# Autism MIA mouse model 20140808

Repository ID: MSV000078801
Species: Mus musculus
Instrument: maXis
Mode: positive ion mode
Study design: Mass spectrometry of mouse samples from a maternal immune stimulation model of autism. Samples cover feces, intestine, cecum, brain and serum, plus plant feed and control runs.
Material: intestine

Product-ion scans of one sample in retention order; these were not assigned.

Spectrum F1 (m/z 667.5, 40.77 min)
m/z: 76.5,160.0,311.3,379.9,381.3,417.3,664.5,664.9,665.4,665.5,665.7,667.4,667.5,667.6
I: 30.2,36.2,34.9,38.9,38.3,32.2,83.9,33.5,38.9,93.9,32.9,33.5,100.0,39.6

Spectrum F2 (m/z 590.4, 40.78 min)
m/z: 281.1,361.2,385.2,424.9,428.2,520.1,555.3,586.5,586.8,587.4,588.1,588.3,588.5,590.4
I: 23.7,31.2,33.5,33.0,27.8,27.8,24.9,24.9,33.5,30.1,27.2,25.4,43.4,100.0

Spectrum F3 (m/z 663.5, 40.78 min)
m/z: 184.1,252.1,262.3,266.2,360.3,368.8,623.9,642.6,653.4,659.6,661.5,663.3,663.5,663.6
I: 21.4,21.4,21.0,21.4,24.9,20.1,21.4,22.3,20.1,25.3,27.5,30.1,100.0,20.1

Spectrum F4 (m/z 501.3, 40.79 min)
m/z: 161.0,242.1,278.2,341.9,359.0,372.2,372.3,391.2,402.6,485.3,498.8,499.4,501.3,501.4
I: 14.4,20.5,14.0,21.2,14.7,15.5,21.9,17.6,13.7,16.6,14.7,20.1,100.0,14.4

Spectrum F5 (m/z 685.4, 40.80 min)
m/z: 95.1,277.2,279.2,339.2,342.5,349.2,350.2,360.4,383.2,617.5,619.2,666.9,683.6,685.4
I: 33.3,37.0,41.3,34.1,46.4,71.0,97.1,32.6,34.1,34.8,37.7,40.6,36.2,100.0

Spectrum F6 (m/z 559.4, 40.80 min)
m/z: 177.1,255.0,256.0,305.4,330.2,409.3,464.8,489.3,526.8,555.6,556.3,557.4,559.1,559.4
I: 31.6,27.0,28.3,29.0,36.2,27.6,29.6,29.6,30.9,29.0,28.3,46.7,31.6,100.0

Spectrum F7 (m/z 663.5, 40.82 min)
m/z: 188.2,302.2,350.2,360.3,411.1,431.3,512.3,529.3,596.5,629.9,643.6,661.4,661.6,663.5
I: 21.9,25.0,24.0,28.6,26.0,22.4,21.9,25.5,35.2,24.5,23.5,22.4,24.0,100.0

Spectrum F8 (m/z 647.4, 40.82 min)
m/z: 130.7,250.3,384.1,408.3,608.6,615.4,627.6,643.4,644.4,645.4,647.3,647.4,647.5,647.6
I: 21.4,20.5,21.4,26.4,28.2,22.3,24.1,22.3,24.1,21.8,24.1,100.0,22.3,21.8

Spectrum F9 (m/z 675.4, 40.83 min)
m/z: 99.5,137.1,233.2,238.1,259.3,338.3,339.3,349.2,375.6,453.0,607.3,673.5,673.6,675.4
I: 18.2,22.9,19.8,20.2,19.4,77.1,51.0,100.0,19.0,18.6,18.2,18.2,27.7,51.0

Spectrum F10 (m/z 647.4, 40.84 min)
m/z: 185.1,262.3,263.2,267.3,298.4,361.3,482.3,626.6,627.6,645.5,645.5,645.9,647.4,647.5
I: 37.7,36.9,35.4,39.2,57.7,36.2,66.9,38.5,53.9,48.5,46.9,46.1,100.0,58.4

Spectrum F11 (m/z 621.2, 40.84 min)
m/z: 125.0,261.1,264.3,339.3,349.2,350.2,462.5,485.2,617.5,618.4,619.4,619.4,620.9,621.4
I: 28.8,35.0,28.8,27.5,27.5,40.0,27.5,78.1,28.1,57.5,28.1,100.0,28.8,56.2

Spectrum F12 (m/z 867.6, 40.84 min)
m/z: 66.4,147.0,184.1,227.0,258.5,309.3,465.2,730.6,796.5,833.0,863.5,864.5,865.7,867.6
I: 20.0,15.6,52.3,17.1,15.3,15.6,15.3,18.2,26.2,17.8,15.3,18.5,24.4,100.0

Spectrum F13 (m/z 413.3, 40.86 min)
m/z: 84.6,233.1,242.6,255.1,259.7,291.2,305.2,349.2,353.3,371.2,410.3,411.1,413.3,413.3
I: 25.4,19.8,18.6,23.7,33.3,26.6,27.7,20.3,17.5,19.2,23.7,19.2,61.6,100.0

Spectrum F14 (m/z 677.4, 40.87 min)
m/z: 338.3,339.4,340.4,349.2,350.2,375.2,520.4,580.3,658.7,674.6,675.4,675.5,675.5,677.4
I: 27.7,20.8,18.2,34.3,23.4,24.4,16.2,19.1,18.5,16.8,46.2,17.2,16.5,100.0

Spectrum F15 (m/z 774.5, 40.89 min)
m/z: 117.1,184.1,184.1,189.5,287.2,307.3,400.6,560.4,629.5,630.6,640.1,708.5,772.5,774.5
I: 24.4,22.2,27.6,22.2,24.0,23.5,22.2,24.0,41.6,29.4,22.6,48.0,30.8,100.0

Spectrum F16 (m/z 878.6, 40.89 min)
m/z: 168.0,299.2,335.2,347.3,627.5,629.5,687.7,750.6,751.5,810.6,861.4,874.6,876.6,878.6
I: 33.5,36.9,31.5,40.3,49.7,30.2,34.9,30.2,59.1,40.3,44.3,30.2,32.2,100.0

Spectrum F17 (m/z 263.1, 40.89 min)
m/z: 181.0,220.1,231.5,242.9,253.1,253.2,261.1,263.1,263.1,263.1,263.2,263.2
I: 14.0,25.5,10.2,24.2,31.2,29.3,100.0,21.7,63.0,19.8,28.0,29.9

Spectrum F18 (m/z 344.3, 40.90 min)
m/z: 99.1,105.0,116.1,214.2,216.9,240.3,244.9,252.2,298.3,299.3,318.2,342.2,344.3,344.3
I: 25.5,32.1,35.0,32.8,27.0,31.4,32.8,31.4,41.6,34.3,25.5,38.7,100.0,27.7

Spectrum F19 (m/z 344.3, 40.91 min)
m/z: 128.1,132.8,163.1,240.3,241.3,255.2,271.2,298.2,320.3,327.2,328.2,342.3,344.3,344.5
I: 26.2,28.1,36.9,21.9,30.6,37.5,25.6,24.4,23.1,40.6,34.4,16.9,100.0,20.0

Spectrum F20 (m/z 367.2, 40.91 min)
m/z: 75.5,145.1,186.5,187.6,197.1,289.1,297.2,299.2,300.2,352.3,364.2,365.1,365.3,367.2
I: 31.0,28.5,28.5,27.9,31.0,27.2,27.9,79.7,27.9,30.4,32.3,29.7,51.9,100.0

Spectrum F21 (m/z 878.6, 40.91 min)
m/z: 184.9,307.1,349.2,479.3,676.5,751.5,810.6,811.6,811.6,876.5,878.4,878.6,878.6,878.7
I: 36.0,34.7,32.0,32.0,32.0,45.3,85.4,56.7,100.0,33.3,36.7,92.7,73.3,30.7

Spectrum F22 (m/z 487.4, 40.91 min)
m/z: 115.5,122.1,328.2,349.2,350.2,354.3,417.2,422.4,470.3,485.2,485.2,485.4,487.4,487.4
I: 28.6,24.6,24.6,36.0,25.7,31.4,23.4,21.1,25.1,27.4,29.2,65.1,100.0,66.8

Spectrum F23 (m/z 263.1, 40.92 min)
m/z: 139.1,185.1,202.4,226.2,232.1,241.7,247.1,248.1,261.1,263.1,263.2,263.2,263.2,263.2
I: 25.8,28.2,33.1,30.6,37.1,41.9,43.6,35.5,100.0,54.8,43.6,43.6,34.7,35.5

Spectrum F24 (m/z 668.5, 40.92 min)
m/z: 339.2,422.8,635.5,647.4,665.4,665.5,665.6,666.4,666.5,666.6,668.4,668.5,668.5,668.6
I: 17.8,20.2,20.2,19.0,25.2,61.6,30.6,19.0,25.2,100.0,18.2,20.2,32.9,27.9

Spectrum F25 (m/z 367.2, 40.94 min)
m/z: 105.7,119.1,147.1,174.1,200.0,247.1,290.3,299.2,325.8,365.3,367.1,367.2,367.2,367.4
I: 27.9,25.3,27.2,35.4,24.7,29.1,31.0,100.0,29.7,48.1,26.6,31.0,89.3,25.3

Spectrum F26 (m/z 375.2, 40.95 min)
m/z: 59.5,125.0,167.6,174.5,218.6,242.0,245.2,255.7,259.4,364.6,371.0,373.1,375.2,375.3
I: 17.3,21.1,18.6,17.3,17.7,21.5,17.3,17.7,22.8,24.0,22.4,27.8,100.0,51.9

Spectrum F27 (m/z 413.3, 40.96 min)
m/z: 71.1,234.0,249.8,265.6,327.4,342.1,372.1,372.2,410.9,411.2,411.3,411.3,413.2,413.3
I: 34.8,40.2,45.5,34.8,42.8,30.3,31.2,33.9,34.8,40.2,67.9,76.8,31.2,100.0

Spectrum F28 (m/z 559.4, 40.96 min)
m/z: 230.5,365.0,444.9,474.4,491.3,511.1,527.8,555.9,556.4,556.6,556.8,557.4,559.1,559.4
I: 38.3,39.1,38.3,39.1,33.0,40.0,41.7,41.7,33.9,33.0,34.8,100.0,33.9,75.6

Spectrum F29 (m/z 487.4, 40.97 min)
m/z: 133.1,153.0,173.1,318.3,341.7,349.2,349.2,355.3,432.9,443.1,465.6,469.4,485.3,487.4
I: 17.7,22.5,18.6,24.2,16.9,17.3,19.0,16.5,22.1,16.0,19.0,16.0,22.5,100.0

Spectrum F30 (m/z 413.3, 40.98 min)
m/z: 48.7,125.0,207.2,277.1,291.3,298.7,299.2,349.2,349.4,355.2,371.2,410.4,411.3,413.3
I: 19.7,20.7,19.7,31.4,21.8,20.2,51.1,19.2,23.9,18.6,22.9,27.7,25.0,100.0

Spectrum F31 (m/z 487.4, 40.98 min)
m/z: 317.3,386.6,403.1,422.3,424.4,478.3,484.3,485.3,485.3,485.4,487.1,487.2,487.4,487.4
I: 22.6,20.5,20.5,22.6,26.7,25.1,20.0,25.6,34.9,24.1,25.1,18.5,100.0,41.0

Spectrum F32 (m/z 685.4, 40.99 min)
m/z: 82.9,144.1,256.8,313.5,485.2,615.5,619.5,620.4,650.4,676.5,683.5,683.6,685.4,685.5
I: 22.1,24.3,19.8,23.9,21.2,18.9,20.7,20.3,22.1,18.9,19.4,45.0,100.0,21.6

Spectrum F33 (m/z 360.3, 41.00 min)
m/z: 159.0,159.0,244.1,264.0,278.9,300.2,318.3,334.2,339.3,340.4,358.1,358.3,360.3,360.3
I: 26.7,36.0,25.5,25.5,30.4,28.6,36.0,24.2,29.2,25.5,32.9,30.4,30.4,100.0

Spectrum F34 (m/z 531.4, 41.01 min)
m/z: 135.0,199.1,251.2,276.5,349.2,354.7,383.7,417.2,444.2,475.3,529.3,529.4,529.4,531.4
I: 20.3,23.7,18.4,23.2,20.8,18.4,22.2,20.3,19.8,19.8,18.4,40.1,20.8,100.0

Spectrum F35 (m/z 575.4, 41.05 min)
m/z: 83.6,188.0,299.2,311.6,347.2,401.2,461.8,511.2,534.0,571.4,573.4,573.4,575.4,575.5
I: 19.4,16.0,47.4,17.9,16.4,16.4,19.4,19.0,17.5,17.2,28.7,20.2,100.0,19.8

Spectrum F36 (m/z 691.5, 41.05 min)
m/z: 266.0,335.2,440.1,621.9,624.4,658.4,667.0,687.5,687.9,688.0,688.5,689.5,691.5,691.5
I: 26.8,20.4,18.7,21.3,18.7,17.9,18.7,18.3,27.2,20.0,32.3,31.1,100.0,25.5

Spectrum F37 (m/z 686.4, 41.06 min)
m/z: 58.4,223.1,236.2,282.2,287.1,302.9,311.7,380.3,452.1,617.5,618.5,644.6,686.4,686.5
I: 23.2,18.9,18.0,23.2,25.4,27.2,20.2,20.6,21.1,21.1,23.7,19.3,100.0,39.9

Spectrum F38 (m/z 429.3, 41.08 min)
m/z: 91.0,137.8,159.0,167.1,168.1,226.9,246.9,312.3,329.2,360.3,381.2,427.3,427.3,429.3
I: 25.5,22.8,40.8,23.9,24.5,41.8,22.8,22.3,27.7,24.5,25.5,30.4,51.6,100.0

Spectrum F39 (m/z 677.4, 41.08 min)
m/z: 113.9,184.1,261.1,271.0,299.2,341.2,351.2,435.2,572.5,644.4,675.5,677.4,677.6,677.7
I: 20.0,18.2,16.1,15.8,18.2,27.0,15.4,17.2,15.8,18.6,39.3,100.0,27.0,15.4

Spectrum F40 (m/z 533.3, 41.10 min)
m/z: 227.0,265.0,277.2,334.3,398.3,431.2,468.4,487.9,500.9,531.3,531.4,531.8,533.3,533.3
I: 21.5,22.3,19.4,16.1,16.1,16.1,16.5,16.5,17.4,16.1,76.5,20.7,19.0,100.0

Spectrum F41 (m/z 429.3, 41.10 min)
m/z: 106.2,133.1,150.1,159.0,167.0,179.5,227.9,359.2,390.2,406.6,426.4,427.2,427.3,429.3
I: 35.8,40.0,40.0,59.2,32.5,37.5,35.8,40.0,46.7,32.5,43.3,94.2,100.0,96.7

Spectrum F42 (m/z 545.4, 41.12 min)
m/z: 47.7,92.2,135.0,141.1,142.1,149.0,159.0,170.0,481.3,481.3,543.4,545.2,545.3,545.4
I: 8.3,10.4,9.4,9.0,8.1,8.6,7.9,7.9,11.5,10.6,12.0,8.5,10.8,100.0

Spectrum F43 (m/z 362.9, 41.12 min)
m/z: 91.0,99.5,99.7,149.0,159.0,227.0,259.7,261.0,268.3,295.1,360.3,360.4,360.7,363.2
I: 19.0,24.1,23.0,29.3,51.2,100.0,20.7,21.3,19.5,28.7,52.9,29.9,28.7,40.2

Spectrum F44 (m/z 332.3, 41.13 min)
m/z: 75.2,198.0,234.6,238.3,240.3,240.9,289.2,311.2,320.9,323.1,330.2,330.2,330.2,332.3
I: 35.1,34.2,33.3,36.9,35.1,32.4,27.0,29.7,34.2,55.9,39.6,27.0,44.1,100.0

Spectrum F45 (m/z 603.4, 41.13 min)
m/z: 189.1,215.0,238.1,250.2,344.4,349.2,435.3,467.3,488.1,556.8,599.9,600.5,601.5,603.4
I: 18.8,15.4,18.8,15.7,15.0,15.0,15.0,16.4,17.4,15.0,32.1,20.1,20.5,100.0

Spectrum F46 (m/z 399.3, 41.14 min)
m/z: 62.2,122.1,189.0,202.0,216.0,258.2,266.0,277.3,279.9,333.2,337.1,373.4,399.2,399.3
I: 9.2,14.0,12.2,14.7,14.2,11.5,11.2,11.0,13.0,13.5,13.0,11.0,11.0,100.0

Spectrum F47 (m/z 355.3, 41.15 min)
m/z: 95.3,103.9,117.7,151.0,193.1,247.7,255.3,297.3,313.3,321.3,338.1,338.3,338.4,355.3
I: 17.1,20.2,19.0,17.5,16.7,17.1,15.1,19.0,15.5,36.9,16.7,46.8,27.0,100.0

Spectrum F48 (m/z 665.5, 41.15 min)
m/z: 70.5,283.3,298.2,311.3,379.3,422.1,663.4,663.4,663.5,665.4,665.4,665.5,665.8,665.9
I: 31.8,34.1,23.3,31.2,28.4,30.7,49.4,42.6,33.5,23.9,71.0,100.0,23.9,34.1

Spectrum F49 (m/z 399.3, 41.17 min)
m/z: 61.2,115.3,179.0,185.1,299.2,327.5,341.2,373.6,379.3,380.3,382.3,391.8,399.3,399.4
I: 11.3,10.1,10.8,10.6,10.3,12.7,11.0,11.7,12.0,10.3,12.4,12.4,100.0,10.6

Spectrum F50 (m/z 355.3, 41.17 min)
m/z: 100.1,113.1,142.1,143.9,161.7,289.2,295.3,303.3,321.3,331.3,338.3,339.3,353.3,355.3
I: 15.4,14.4,16.3,16.6,16.6,16.3,16.0,14.7,17.9,17.2,49.2,30.1,15.4,100.0

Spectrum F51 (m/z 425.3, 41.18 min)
m/z: 156.1,277.2,333.9,338.3,341.2,354.3,354.3,381.3,403.3,423.2,423.3,425.2,425.3,425.3
I: 23.2,22.6,24.5,24.5,24.5,25.8,22.6,33.5,19.4,32.9,22.6,30.3,100.0,25.2

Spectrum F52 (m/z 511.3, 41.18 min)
m/z: 142.9,198.0,246.1,369.4,378.3,382.3,443.3,448.3,468.9,507.8,508.4,509.2,509.3,511.3
I: 20.6,21.5,20.2,21.5,35.6,16.7,20.2,17.6,19.3,25.8,18.5,20.2,19.7,100.0

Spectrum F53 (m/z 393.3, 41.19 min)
m/z: 88.7,141.1,149.0,168.0,229.2,243.1,259.4,264.3,312.2,327.3,391.3,393.2,393.3,393.3
I: 26.4,35.0,32.9,27.9,24.3,27.9,25.0,27.1,27.9,30.7,26.4,100.0,68.6,39.3

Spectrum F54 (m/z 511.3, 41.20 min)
m/z: 168.0,206.2,227.0,257.2,266.4,294.9,359.2,378.3,399.3,413.3,443.3,444.3,509.3,511.3
I: 11.7,15.4,16.7,14.8,12.3,14.5,13.9,25.6,16.1,13.0,19.1,11.7,14.2,100.0

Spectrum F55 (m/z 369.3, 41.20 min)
m/z: 73.3,141.1,172.1,200.0,233.8,299.2,300.2,301.1,367.2,367.3,367.4,369.3,369.4,369.4
I: 24.9,23.8,24.3,24.3,21.0,60.8,25.4,24.3,26.0,21.5,26.5,100.0,28.2,28.7

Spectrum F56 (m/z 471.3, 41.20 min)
m/z: 118.1,130.0,200.1,266.0,354.3,397.0,422.2,468.3,468.8,469.3,469.4,469.4,471.2,471.3
I: 23.3,29.6,24.5,49.7,34.0,30.8,23.9,34.0,31.4,100.0,27.1,32.1,24.5,76.1

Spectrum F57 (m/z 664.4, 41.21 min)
m/z: 108.0,298.0,307.1,309.3,318.3,422.8,466.3,478.9,620.0,661.3,661.5,662.1,662.5,664.4
I: 43.9,45.8,49.5,57.9,46.7,53.2,43.0,47.6,48.6,46.7,43.0,52.3,52.3,100.0

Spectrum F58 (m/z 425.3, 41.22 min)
m/z: 80.4,217.1,245.5,320.2,329.1,339.2,353.2,385.2,389.9,422.2,423.3,425.2,425.3,425.4
I: 13.6,17.7,14.0,14.7,14.0,16.2,19.6,12.5,15.1,14.3,17.0,14.0,100.0,17.4

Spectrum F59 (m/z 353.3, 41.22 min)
m/z: 98.1,110.5,175.1,217.0,247.6,283.1,294.3,321.3,338.3,339.4,351.2,351.3,353.0,353.3
I: 44.0,39.6,41.0,41.0,36.6,39.6,33.6,57.5,33.6,52.2,33.6,34.3,48.5,100.0

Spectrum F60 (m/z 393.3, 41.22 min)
m/z: 133.7,141.5,149.0,168.1,184.1,319.3,327.3,333.2,346.2,353.3,390.3,393.1,393.2,393.3
I: 17.2,16.7,19.1,19.5,27.0,21.4,18.6,18.6,23.7,21.4,17.2,20.0,19.5,100.0

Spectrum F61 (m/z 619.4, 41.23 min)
m/z: 184.1,341.3,516.8,574.4,584.9,587.9,602.5,616.5,617.4,617.4,617.5,617.5,619.4,619.5
I: 24.8,34.2,25.5,24.8,27.3,31.7,31.7,25.5,42.8,42.8,27.3,36.0,100.0,34.2

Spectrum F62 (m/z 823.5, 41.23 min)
m/z: 119.4,125.0,261.2,343.1,349.2,378.3,475.0,485.2,531.2,567.8,681.6,810.6,823.5,823.6
I: 35.5,37.8,34.1,36.3,40.7,37.8,34.1,37.0,33.3,34.1,40.0,47.4,100.0,53.3

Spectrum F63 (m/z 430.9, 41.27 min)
m/z: 156.3,159.0,177.1,227.0,244.1,261.3,311.8,374.2,414.0,429.3,429.3,430.8,431.2,431.3
I: 28.6,57.7,36.0,87.8,20.6,25.4,22.2,27.0,28.6,31.7,100.0,22.2,20.6,50.2

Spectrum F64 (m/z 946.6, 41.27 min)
m/z: 135.0,147.0,233.2,247.2,311.0,470.3,501.3,502.3,611.9,628.5,639.2,751.5,778.5,810.6
I: 48.0,56.7,37.8,40.2,37.8,37.0,49.6,42.5,37.0,45.7,39.4,37.0,37.8,100.0

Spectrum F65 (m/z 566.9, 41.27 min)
m/z: 227.0,241.6,263.1,295.0,327.7,362.9,430.9,435.2,457.3,493.6,540.8,564.3,565.3,565.3
I: 100.0,22.6,18.8,22.2,22.2,53.1,19.7,34.7,18.8,18.8,20.1,31.0,18.8,20.9

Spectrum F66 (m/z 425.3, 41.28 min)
m/z: 95.9,149.0,158.6,215.5,281.2,308.9,313.2,321.6,354.3,355.3,410.3,423.3,425.3,425.4
I: 7.4,7.4,7.1,7.3,9.1,7.4,7.3,7.8,7.8,7.3,10.4,8.0,100.0,8.2

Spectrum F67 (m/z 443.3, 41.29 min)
m/z: 141.1,273.2,337.3,358.2,379.3,418.8,422.3,441.3,441.3,441.4,441.7,443.3,443.3,443.4
I: 18.7,11.8,11.5,9.8,11.1,15.1,11.8,32.5,18.7,10.2,20.3,10.5,100.0,10.5

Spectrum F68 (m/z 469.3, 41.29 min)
m/z: 130.0,139.0,142.1,173.1,185.5,198.0,227.0,295.3,388.2,431.4,466.8,467.3,467.8,469.3
I: 56.4,46.5,44.6,52.5,57.4,43.6,59.4,45.6,45.6,44.6,44.6,100.0,93.1,94.0

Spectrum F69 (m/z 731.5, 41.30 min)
m/z: 46.7,164.1,175.2,184.1,221.1,227.0,311.3,339.3,411.2,665.5,667.5,667.6,731.4,731.6
I: 33.1,31.8,32.5,33.8,33.1,33.8,35.0,36.9,31.8,100.0,47.1,59.2,43.3,36.3

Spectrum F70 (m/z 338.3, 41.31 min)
m/z: 52.5,74.9,135.0,142.1,151.1,170.1,184.2,204.1,303.3,318.2,321.3,338.3,338.3,338.4
I: 31.7,38.1,34.1,35.7,28.6,27.0,39.7,40.5,28.6,31.7,55.6,38.1,100.0,31.0

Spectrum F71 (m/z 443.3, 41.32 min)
m/z: 141.1,199.0,270.5,280.0,283.2,298.7,298.9,341.1,403.4,441.3,441.3,441.3,443.3,443.3
I: 17.1,16.6,22.3,18.5,18.0,18.0,23.7,19.0,17.5,36.0,17.1,33.6,27.0,100.0

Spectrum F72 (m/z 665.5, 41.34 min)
m/z: 193.1,284.9,294.9,329.1,383.2,389.3,419.1,610.6,662.4,663.4,663.5,665.3,665.4,665.5
I: 41.2,32.5,33.3,37.3,60.3,35.7,33.3,42.8,62.7,52.4,51.6,34.1,72.2,100.0

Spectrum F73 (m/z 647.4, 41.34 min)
m/z: 240.9,259.2,262.3,266.3,282.3,342.3,417.3,512.2,515.3,592.4,626.6,626.7,643.3,647.4
I: 24.1,27.8,37.5,25.9,21.3,22.2,22.7,24.1,21.3,30.1,37.0,24.1,27.3,100.0

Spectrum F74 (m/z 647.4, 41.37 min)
m/z: 138.9,159.0,232.9,243.3,262.3,264.3,268.3,281.3,283.2,577.4,627.6,645.5,645.5,647.4
I: 16.9,19.9,18.8,19.9,18.8,19.5,16.9,17.3,22.6,17.3,27.4,18.8,29.0,100.0

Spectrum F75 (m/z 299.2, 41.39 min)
m/z: 57.9,111.1,172.3,184.9,186.0,202.4,229.0,252.0,254.9,283.1,297.2,299.1,299.2,299.3
I: 5.6,29.6,20.4,26.9,57.4,5.6,52.8,38.9,11.1,12.0,46.3,25.0,100.0,32.4

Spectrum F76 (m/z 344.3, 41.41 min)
m/z: 64.5,101.0,151.1,165.0,220.4,240.3,241.3,281.2,281.3,299.3,328.2,341.8,342.3,344.3
I: 20.8,16.3,18.4,11.6,13.6,16.3,12.6,15.3,14.3,19.7,12.2,15.0,18.4,100.0

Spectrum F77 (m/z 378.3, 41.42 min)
m/z: 108.0,135.0,142.1,164.9,194.6,241.0,242.9,275.5,289.1,309.2,376.3,378.2,378.3,378.3
I: 15.9,16.7,19.0,14.7,14.7,12.7,20.2,13.1,15.9,11.9,100.0,18.2,20.6,61.5

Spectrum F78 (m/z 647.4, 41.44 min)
m/z: 203.2,226.9,262.2,447.9,507.4,626.6,628.2,643.5,645.5,645.5,645.8,647.4,647.5,647.7
I: 26.8,22.3,21.4,22.8,33.9,28.6,22.8,27.2,35.7,35.3,21.9,100.0,55.4,22.3

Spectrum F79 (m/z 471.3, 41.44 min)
m/z: 116.1,121.0,196.4,215.1,241.1,278.0,309.2,379.3,404.3,435.4,468.3,469.3,471.1,471.3
I: 34.1,32.5,35.7,39.7,45.2,37.3,32.5,42.1,35.7,33.3,34.9,96.8,68.3,100.0

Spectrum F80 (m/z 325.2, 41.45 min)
m/z: 102.9,121.1,146.1,146.1,157.0,182.0,187.4,221.9,256.1,277.3,297.1,308.1,325.2,325.2
I: 10.7,8.7,8.7,11.4,10.5,11.6,11.6,9.1,8.1,7.8,7.6,11.2,17.4,100.0

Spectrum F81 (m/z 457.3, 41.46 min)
m/z: 101.1,159.0,176.1,177.1,188.1,325.2,387.2,388.2,454.4,455.3,457.2,457.3,457.4,457.4
I: 9.1,10.6,9.6,9.4,11.1,9.9,9.1,9.9,8.9,14.8,9.6,100.0,9.1,10.9

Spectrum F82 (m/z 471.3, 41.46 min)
m/z: 144.2,149.1,196.0,403.3,426.2,434.0,445.3,452.3,468.3,468.8,469.3,471.1,471.3,471.4
I: 18.4,17.2,21.5,21.9,13.7,14.5,17.6,19.5,18.0,18.8,16.0,21.5,100.0,17.2

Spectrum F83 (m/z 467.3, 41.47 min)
m/z: 127.0,140.1,159.0,191.2,266.0,300.3,365.3,421.3,448.0,465.2,465.3,467.2,467.3,467.3
I: 54.5,83.1,52.0,55.9,50.6,57.1,48.0,50.6,45.5,37.7,53.2,48.0,100.0,77.9

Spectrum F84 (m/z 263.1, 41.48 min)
m/z: 88.7,147.0,149.0,165.2,165.2,181.0,227.5,249.1,261.1,261.2,263.1,263.2,263.2,263.2
I: 30.4,26.0,30.4,30.4,28.5,20.3,28.5,32.3,100.0,32.9,75.3,24.0,26.6,22.2

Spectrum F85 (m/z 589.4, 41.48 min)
m/z: 267.2,299.1,366.6,403.2,475.3,503.1,524.2,535.3,553.5,586.9,587.5,589.4,589.5,589.6
I: 20.7,22.1,21.1,23.0,25.8,22.5,23.5,20.2,21.6,21.1,21.6,100.0,23.5,21.1

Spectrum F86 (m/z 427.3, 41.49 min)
m/z: 83.5,171.1,227.0,230.2,271.1,296.3,383.2,391.3,425.2,425.3,425.4,427.3,427.4,427.4
I: 17.0,13.9,14.2,13.2,13.5,14.2,14.9,13.2,23.3,100.0,13.5,30.2,21.5,15.3

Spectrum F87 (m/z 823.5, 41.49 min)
m/z: 93.1,122.0,160.5,184.1,282.3,319.3,541.2,628.9,656.9,684.6,691.6,692.5,820.6,823.5
I: 38.2,35.1,40.5,85.5,40.5,41.2,34.4,33.6,36.6,55.7,33.6,33.6,51.1,100.0

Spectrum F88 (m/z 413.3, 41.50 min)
m/z: 77.1,99.0,161.0,172.1,189.0,213.2,218.7,325.2,343.2,370.3,396.3,410.3,413.3,413.4
I: 9.2,12.6,7.9,8.7,8.7,10.0,8.3,8.7,10.7,9.0,10.9,8.3,100.0,16.6

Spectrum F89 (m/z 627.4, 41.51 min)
m/z: 225.1,228.0,282.3,299.5,325.2,326.2,361.0,386.0,415.2,443.2,625.5,625.6,627.3,627.4
I: 16.5,16.5,16.9,17.7,94.9,34.6,16.5,19.0,16.5,18.1,17.7,18.1,19.8,100.0

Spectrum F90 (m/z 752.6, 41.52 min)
m/z: 134.1,258.7,361.3,447.4,709.4,710.4,711.4,712.4,712.4,738.6,750.0,750.5,750.5,752.6
I: 57.3,54.7,95.7,52.1,53.9,53.9,47.9,94.9,82.9,55.6,52.1,57.3,58.1,100.0

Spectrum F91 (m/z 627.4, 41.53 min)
m/z: 68.6,185.1,210.2,233.7,309.1,325.2,325.3,326.2,327.2,350.2,485.5,625.4,627.3,627.4
I: 19.6,18.2,21.9,14.8,18.9,100.0,14.8,41.8,16.7,15.6,15.2,14.8,15.6,65.2
